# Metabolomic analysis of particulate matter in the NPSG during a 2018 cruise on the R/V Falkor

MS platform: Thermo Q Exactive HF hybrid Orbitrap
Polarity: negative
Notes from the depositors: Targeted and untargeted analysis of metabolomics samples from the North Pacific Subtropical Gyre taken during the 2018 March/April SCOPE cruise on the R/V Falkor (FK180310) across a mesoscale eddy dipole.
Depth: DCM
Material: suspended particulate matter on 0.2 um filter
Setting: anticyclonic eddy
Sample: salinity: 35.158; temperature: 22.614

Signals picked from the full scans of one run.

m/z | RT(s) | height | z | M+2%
94.979 | 6 | 1.8e7 | - | -
83.024 | 6 | 1.6e7 | - | -
68.013 | 6 | 6.8e6 | - | -
82.953 | 6 | 6.5e6 | - | -
255.233 | 6 | 2.8e6 | - | -
84.950 | 6 | 2.4e6 | - | -
98.024 | 6 | 2.3e6 | - | -
69.008 | 6 | 1.2e6 | - | -
75.008 | 6 | 1.1e6 | - | -
85.003 | 6 | 9.5e5 | - | -
61.987 | 7 | 3.1e7 | - | -
74.993 | 7 | 6.4e6 | - | -
85.998 | 7 | 4.0e6 | - | -
82.029 | 7 | 3.3e6 | - | -
65.997 | 7 | 2.5e6 | - | -
86.024 | 7 | 2.4e6 | - | -
135.944 | 7 | 2.0e6 | - | -
99.019 | 7 | 1.3e6 | - | -
74.024 | 7 | 9.5e5 | - | -
96.008 | 7 | 9.2e5 | - | -
138.030 | 7 | 9.0e5 | - | -
94.004 | 7 | 8.7e5 | - | -
100.039 | 7 | 7.5e5 | - | -
137.940 | 7 | 7.2e5 | - | -
116.927 | 8 | 1.6e7 | - | -
61.987 | 8 | 5.2e6 | - | -
109.076 | 8 | 4.5e6 | - | -
60.008 | 8 | 4.1e6 | - | -
122.966 | 8 | 2.5e6 | - | -
117.928 | 8 | 1.8e6 | - | -
108.019 | 8 | 1.7e6 | - | -
88.039 | 8 | 1.0e6 | - | -
85.028 | 8 | 1.0e6 | - | -
114.933 | 8 | 9.3e5 | - | -
106.040 | 9 | 6.7e7 | 1 | -
107.035 | 9 | 1.5e7 | - | -
132.056 | 9 | 9.4e6 | 1 | -
145.051 | 9 | 7.3e6 | 1 | -
66.009 | 9 | 7.0e6 | - | -
65.013 | 9 | 6.6e6 | - | -
131.035 | 9 | 6.2e6 | - | -
148.051 | 9 | 5.6e6 | - | -
105.045 | 9 | 5.5e6 | - | -
120.056 | 9 | 5.4e6 | - | -
134.035 | 9 | 5.1e6 | - | -
122.035 | 9 | 5.1e6 | - | -
136.051 | 9 | 5.0e6 | - | -
121.051 | 9 | 4.8e6 | - | -
118.040 | 9 | 4.7e6 | - | -
163.062 | 9 | 4.4e6 | - | -
157.051 | 9 | 4.3e6 | - | -
133.051 | 9 | 4.2e6 | - | -
171.067 | 9 | 3.8e6 | - | -
159.067 | 9 | 3.5e6 | - | -
175.062 | 9 | 3.2e6 | - | -
93.008 | 9 | 3.0e6 | - | -
90.009 | 9 | 2.8e6 | - | -
150.066 | 9 | 2.8e6 | - | -
162.066 | 9 | 2.8e6 | - | -
189.078 | 9 | 2.6e6 | - | -
121.040 | 9 | 2.6e6 | - | -
147.067 | 9 | 2.6e6 | - | -
149.046 | 9 | 2.2e6 | - | -
186.078 | 9 | 2.2e6 | - | -
119.024 | 9 | 2.2e6 | - | -
177.077 | 9 | 2.2e6 | - | -
160.051 | 9 | 2.1e6 | - | -
116.024 | 9 | 1.9e6 | - | -
161.046 | 9 | 1.9e6 | - | -
187.062 | 9 | 1.9e6 | - | -
172.062 | 9 | 1.8e6 | - | -
202.073 | 9 | 1.7e6 | - | -
216.089 | 9 | 1.6e6 | - | -
146.035 | 9 | 1.6e6 | - | -
133.040 | 9 | 1.6e6 | - | -
173.046 | 9 | 1.6e6 | - | -
146.071 | 9 | 1.6e6 | - | -
198.078 | 9 | 1.5e6 | - | -
137.035 | 9 | 1.5e6 | - | -
96.959 | 9 | 1.5e6 | - | -
173.082 | 9 | 1.5e6 | - | -
164.046 | 9 | 1.4e6 | - | -
89.013 | 9 | 1.3e6 | - | -
73.016 | 9 | 1.2e6 | - | -
108.056 | 9 | 1.2e6 | - | -
158.046 | 9 | 1.2e6 | - | -
201.078 | 9 | 1.2e6 | - | -
174.067 | 9 | 1.2e6 | - | -
184.062 | 9 | 1.1e6 | - | -
161.082 | 9 | 1.1e6 | - | -
190.073 | 9 | 1.0e6 | - | -
123.019 | 9 | 9.9e5 | - | -
183.067 | 9 | 9.7e5 | - | -
156.056 | 9 | 9.5e5 | - | -
135.067 | 9 | 9.4e5 | - | -
188.057 | 9 | 9.1e5 | - | -
174.078 | 9 | 9.0e5 | - | -
200.094 | 9 | 9.0e5 | - | -
135.030 | 9 | 9.0e5 | - | -
160.062 | 9 | 8.9e5 | - | -
213.089 | 9 | 8.8e5 | - | -
158.072 | 9 | 8.7e5 | - | -
191.057 | 9 | 8.7e5 | - | -
225.089 | 9 | 8.7e5 | - | -
191.093 | 9 | 8.6e5 | - | -
159.030 | 9 | 8.6e5 | - | -
210.078 | 9 | 8.3e5 | - | -
147.030 | 9 | 8.2e5 | - | -
228.089 | 9 | 8.2e5 | - | -
185.082 | 9 | 8.1e5 | - | -
60.983 | 9 | 8.1e5 | - | -
212.094 | 9 | 7.8e5 | - | -
142.040 | 9 | 7.7e5 | - | -
200.057 | 9 | 7.6e5 | - | -
204.089 | 9 | 7.5e5 | - | -
217.073 | 9 | 7.3e5 | - | -
172.051 | 9 | 7.3e5 | - | -
155.035 | 9 | 7.3e5 | - | -
165.077 | 9 | 7.3e5 | - | -
169.051 | 9 | 7.3e5 | - | -
110.043 | 9 | 7.2e5 | - | -
193.072 | 9 | 7.2e5 | - | -
162.959 | 10 | 1.6e6 | - | -
188.939 | 10 | 1.2e6 | - | -
228.932 | 10 | 1.1e6 | - | -
60.983 | 13 | 9.9e5 | - | -
60.967 | 14 | 1.1e6 | - | -
61.017 | 14 | 7.8e5 | - | -
106.040 | 21 | 1.1e7 | 1 | -
83.024 | 21 | 4.5e6 | - | -
107.035 | 21 | 3.3e6 | - | -
109.040 | 21 | 2.8e6 | - | -
91.029 | 21 | 1.8e6 | - | -
145.051 | 21 | 1.5e6 | - | -
65.013 | 21 | 1.3e6 | - | -
68.013 | 21 | 1.2e6 | - | -
82.040 | 21 | 1.1e6 | - | -
82.029 | 21 | 1.1e6 | - | -
65.997 | 21 | 1.0e6 | - | -
92.024 | 21 | 1.0e6 | - | -
148.051 | 21 | 8.0e5 | - | -
136.051 | 21 | 7.9e5 | - | -
150.066 | 21 | 7.8e5 | - | -
60.983 | 23 | 1.0e6 | - | -
194.905 | 23 | 7.4e5 | - | -
61.001 | 36 | 1.1e6 | - | -
60.983 | 38 | 1.1e6 | - | -
116.927 | 41 | 1.9e6 | - | -
61.001 | 42 | 1.2e6 | - | -
156.012 | 44 | 1.6e6 | - | -
116.927 | 51 | 1.8e6 | - | -
60.967 | 51 | 9.6e5 | - | -
116.927 | 58 | 1.6e6 | - | -
60.983 | 63 | 1.2e6 | - | -
199.170 | 65 | 7.4e5 | - | -
106.040 | 68 | 5.4e6 | - | -
116.927 | 68 | 1.6e6 | - | -
132.056 | 68 | 9.3e5 | - | -
76.969 | 69 | 9.5e5 | - | -
60.983 | 73 | 1.1e6 | - | -
107.035 | 74 | 1.2e6 | - | -
132.056 | 84 | 1.1e6 | - | -
106.040 | 85 | 8.0e6 | 1 | -
83.024 | 85 | 2.8e6 | - | -
107.035 | 85 | 2.4e6 | - | -
91.029 | 85 | 1.4e6 | - | -
145.051 | 85 | 1.0e6 | - | -
65.013 | 85 | 8.8e5 | - | -
92.024 | 85 | 8.3e5 | - | -
82.040 | 85 | 8.0e5 | - | -
120.056 | 85 | 7.3e5 | - | -
144.964 | 94 | 7.6e5 | - | -
60.983 | 96 | 1.1e6 | - | -
157.123 | 101 | 1.2e6 | 1 | -
94.979 | 105 | 6.8e6 | - | -
106.040 | 114 | 9.4e6 | 1 | -
83.024 | 114 | 2.6e6 | - | -
107.035 | 114 | 2.3e6 | - | -
109.040 | 114 | 1.6e6 | - | -
132.056 | 114 | 1.4e6 | - | -
91.029 | 114 | 1.2e6 | - | -
145.051 | 114 | 9.4e5 | - | -
92.024 | 114 | 8.3e5 | - | -
120.056 | 114 | 7.7e5 | - | -
60.983 | 117 | 1.0e6 | - | -
132.056 | 120 | 7.6e5 | - | -
259.119 | 121 | 7.3e5 | - | -
115.075 | 122 | 1.1e6 | - | -
289.129 | 122 | 9.2e5 | 1 | -
277.129 | 123 | 1.5e6 | - | -
91.021 | 126 | 1.5e6 | - | -
60.983 | 127 | 1.1e6 | - | -
205.071 | 127 | 1.1e6 | 1 | -
91.021 | 128 | 1.6e6 | - | -
74.993 | 136 | 1.4e6 | - | -
91.021 | 138 | 1.9e6 | - | -
106.040 | 142 | 6.0e6 | - | -
107.035 | 142 | 1.5e6 | - | -
132.056 | 142 | 1.2e6 | - | -
91.029 | 142 | 7.4e5 | - | -
60.983 | 144 | 1.1e6 | - | -
61.017 | 150 | 7.1e5 | - | -
60.967 | 152 | 8.5e5 | - | -
129.060 | 162 | 2.4e6 | 1 | -
124.990 | 163 | 8.2e5 | - | -
106.040 | 168 | 5.8e6 | - | -
107.035 | 168 | 1.7e6 | - | -
91.029 | 168 | 9.4e5 | - | -
132.056 | 168 | 8.2e5 | - | -
61.996 | 171 | 8.5e5 | - | -
60.983 | 172 | 1.2e6 | - | -
106.040 | 180 | 4.1e6 | - | -
83.024 | 180 | 1.7e6 | - | -
337.906 | 180 | 9.8e5 | - | -
107.035 | 180 | 9.2e5 | - | -
109.040 | 189 | 9.6e5 | - | -
115.025 | 200 | 1.9e6 | - | -
114.019 | 200 | 1.1e6 | - | -
60.983 | 202 | 1.2e6 | - | -
107.035 | 205 | 1.4e6 | - | -
132.056 | 205 | 7.2e5 | - | -
60.870 | 214 | 7.2e5 | - | -
106.040 | 220 | 6.1e6 | 1 | -
107.035 | 220 | 1.7e6 | - | -
132.056 | 220 | 1.3e6 | - | -
91.029 | 220 | 9.0e5 | - | -
120.056 | 220 | 7.4e5 | - | -
60.983 | 222 | 1.1e6 | - | -
62.996 | 225 | 6.5e6 | - | -
136.040 | 227 | 2.5e6 | 1 | -
136.040 | 229 | 2.5e6 | - | -
107.035 | 231 | 8.9e5 | - | -
106.040 | 235 | 3.8e6 | - | -
83.024 | 235 | 1.4e6 | - | -
109.040 | 235 | 8.4e5 | - | -
179.087 | 242 | 1.4e6 | - | -
337.906 | 243 | 1.1e6 | - | -
60.983 | 249 | 1.1e6 | - | -
114.935 | 254 | 7.4e5 | - | -
61.000 | 257 | 1.2e6 | - | -
60.983 | 260 | 8.5e5 | - | -
60.983 | 261 | 1.1e6 | - | -
61.001 | 267 | 1.1e6 | - | -
106.040 | 270 | 3.8e6 | - | -
107.035 | 270 | 1.0e6 | - | -
132.056 | 270 | 7.9e5 | - | -
91.029 | 270 | 7.4e5 | - | -
61.987 | 275 | 1.3e7 | - | -
107.035 | 275 | 1.0e6 | - | -
126.904 | 281 | 1.5e6 | - | -
126.904 | 285 | 1.5e6 | - | -
89.023 | 293 | 8.3e5 | - | -
106.040 | 294 | 6.4e6 | 1 | -
83.024 | 294 | 2.2e6 | - | -
107.035 | 294 | 1.4e6 | - | -
109.040 | 294 | 1.4e6 | - | -
91.029 | 294 | 1.1e6 | - | -
132.056 | 294 | 7.7e5 | - | -
61.987 | 298 | 5.0e6 | - | -
61.995 | 301 | 8.9e6 | - | -
60.983 | 304 | 1.1e6 | - | -
249.977 | 307 | 7.9e5 | - | -
83.024 | 311 | 1.5e6 | - | -
106.040 | 315 | 4.6e6 | - | -
83.024 | 315 | 1.9e6 | - | -
109.040 | 315 | 1.1e6 | - | -
91.029 | 315 | 7.5e5 | - | -
61.017 | 318 | 8.3e5 | - | -
60.967 | 318 | 8.2e5 | - | -
60.983 | 323 | 9.8e5 | - | -
106.040 | 324 | 3.8e6 | - | -
109.040 | 324 | 8.6e5 | - | -
60.983 | 332 | 1.1e6 | - | -
106.040 | 333 | 6.6e6 | 1 | -
83.024 | 333 | 2.2e6 | - | -
107.035 | 333 | 1.5e6 | - | -
109.040 | 333 | 1.3e6 | - | -
91.029 | 333 | 1.0e6 | - | -
65.013 | 333 | 8.0e5 | - | -
248.973 | 336 | 3.4e7 | - | -
132.056 | 336 | 9.9e5 | - | -
60.983 | 339 | 1.0e6 | - | -
116.927 | 346 | 1.3e6 | - | -
109.040 | 362 | 1.2e6 | - | -
106.040 | 370 | 5.3e6 | - | -
107.035 | 370 | 1.3e6 | - | -
116.927 | 375 | 1.5e6 | - | -
60.983 | 376 | 9.7e5 | - | -
60.983 | 383 | 9.9e5 | - | -
194.905 | 388 | 7.5e5 | - | -
106.040 | 391 | 6.1e6 | - | -
107.035 | 391 | 1.9e6 | - | -
132.056 | 391 | 1.0e6 | - | -
91.029 | 391 | 8.0e5 | - | -
145.051 | 394 | 9.5e5 | - | -
60.983 | 395 | 1.2e6 | - | -
150.041 | 398 | 1.8e6 | 1 | -
153.039 | 399 | 9.3e5 | - | -
60.967 | 405 | 7.2e5 | - | -
106.040 | 408 | 5.1e6 | 1 | -
107.035 | 408 | 1.6e6 | - | -
132.056 | 408 | 1.1e6 | - | -
91.029 | 408 | 8.8e5 | - | -
60.983 | 409 | 1.0e6 | - | -
74.993 | 410 | 2.0e6 | - | -
205.071 | 411 | 9.0e5 | - | -
60.983 | 415 | 1.1e6 | - | -
74.993 | 428 | 2.2e6 | - | -
60.983 | 431 | 1.1e6 | - | -
106.040 | 433 | 5.8e6 | - | -
107.035 | 433 | 1.5e6 | - | -
178.843 | 434 | 1.3e6 | - | -
109.040 | 435 | 1.1e6 | - | -
132.056 | 436 | 1.1e6 | - | -
91.029 | 436 | 8.0e5 | - | -
60.983 | 441 | 1.1e6 | - | -
252.884 | 442 | 7.4e5 | - | -
60.992 | 444 | 6.0e8 | - | -
78.918 | 444 | 6.4e7 | - | -
80.916 | 446 | 7.6e7 | - | -
140.918 | 446 | 5.9e6 | 1 | 105
262.739 | 446 | 5.2e6 | - | -
260.741 | 446 | 1.8e6 | - | -
60.008 | 446 | 1.7e6 | - | -
254.882 | 446 | 8.6e5 | - | -
180.841 | 447 | 1.2e6 | - | -
106.040 | 448 | 7.1e6 | - | -
83.024 | 448 | 2.1e6 | - | -
107.035 | 448 | 1.8e6 | - | -
109.040 | 448 | 1.6e6 | - | -
91.029 | 448 | 1.0e6 | - | -
305.679 | 450 | 7.2e5 | - | -
132.056 | 451 | 1.0e6 | - | -
264.737 | 452 | 5.2e6 | - | -
74.993 | 452 | 2.7e6 | - | -
301.683 | 452 | 9.6e5 | - | -
60.983 | 453 | 1.1e6 | - | -
266.735 | 454 | 2.2e6 | - | -
303.681 | 454 | 1.3e6 | - | -
106.040 | 459 | 8.2e6 | 1 | -
107.035 | 459 | 2.3e6 | - | -
132.056 | 459 | 1.4e6 | - | -
145.051 | 459 | 1.4e6 | - | -
120.056 | 459 | 8.3e5 | - | -
60.983 | 462 | 9.6e5 | - | -
184.822 | 464 | 1.0e6 | - | -
180.826 | 469 | 1.2e6 | - | -
182.824 | 470 | 2.1e6 | - | -
60.983 | 472 | 9.5e5 | - | -
61.001 | 474 | 8.7e5 | - | -
134.894 | 475 | 1.0e6 | - | -
106.040 | 476 | 4.3e6 | 1 | -
107.035 | 476 | 9.6e5 | - | -
216.791 | 481 | 9.7e5 | 1 | -
60.983 | 481 | 7.7e5 | - | -
218.789 | 483 | 2.4e6 | 1 | 76
83.024 | 484 | 9.6e5 | - | -
172.841 | 486 | 2.3e6 | - | -
174.839 | 486 | 3.6e6 | - | -
176.836 | 486 | 2.1e6 | - | -
98.966 | 487 | 1.2e6 | - | -
131.889 | 487 | 1.0e6 | - | -
160.842 | 488 | 9.9e5 | - | -
162.839 | 488 | 7.3e5 | - | -
92.959 | 493 | 9.3e5 | - | -
131.889 | 495 | 1.5e6 | - | -
131.889 | 499 | 1.8e6 | - | -
132.867 | 499 | 7.5e5 | - | -
74.993 | 499 | 1.1e6 | - | -
131.889 | 503 | 2.1e6 | - | -
94.924 | 510 | 8.6e5 | - | -
106.040 | 514 | 3.0e6 | - | -
94.924 | 514 | 1.0e6 | - | -
61.987 | 515 | 1.1e6 | - | -
131.889 | 520 | 2.6e6 | - | -
129.892 | 521 | 2.7e6 | - | -
61.987 | 522 | 1.6e6 | - | -
112.922 | 537 | 2.7e6 | - | -
162.838 | 541 | 4.2e6 | - | -
92.927 | 541 | 3.1e6 | - | -
94.924 | 541 | 2.0e6 | - | -
140.975 | 554 | 1.5e6 | - | -
142.972 | 554 | 1.4e6 | - | -
87.971 | 554 | 1.3e6 | - | -
195.976 | 554 | 1.1e6 | - | -
89.968 | 554 | 9.0e5 | - | -
193.979 | 554 | 8.5e5 | - | -
144.869 | 555 | 1.3e6 | - | -
146.866 | 555 | 1.2e6 | - | -
70.945 | 556 | 4.9e6 | - | -
72.942 | 557 | 4.0e6 | - | -
74.939 | 557 | 8.4e5 | - | -
61.987 | 559 | 1.1e7 | - | -
128.891 | 571 | 4.7e7 | 1 | -
130.888 | 572 | 5.3e7 | 1 | 41
134.882 | 572 | 3.8e6 | 1 | 7
94.924 | 573 | 9.4e5 | - | -
110.925 | 574 | 5.6e6 | 1 | 82
114.919 | 574 | 1.0e6 | 1 | -
96.969 | 575 | 9.1e6 | 1 | 43
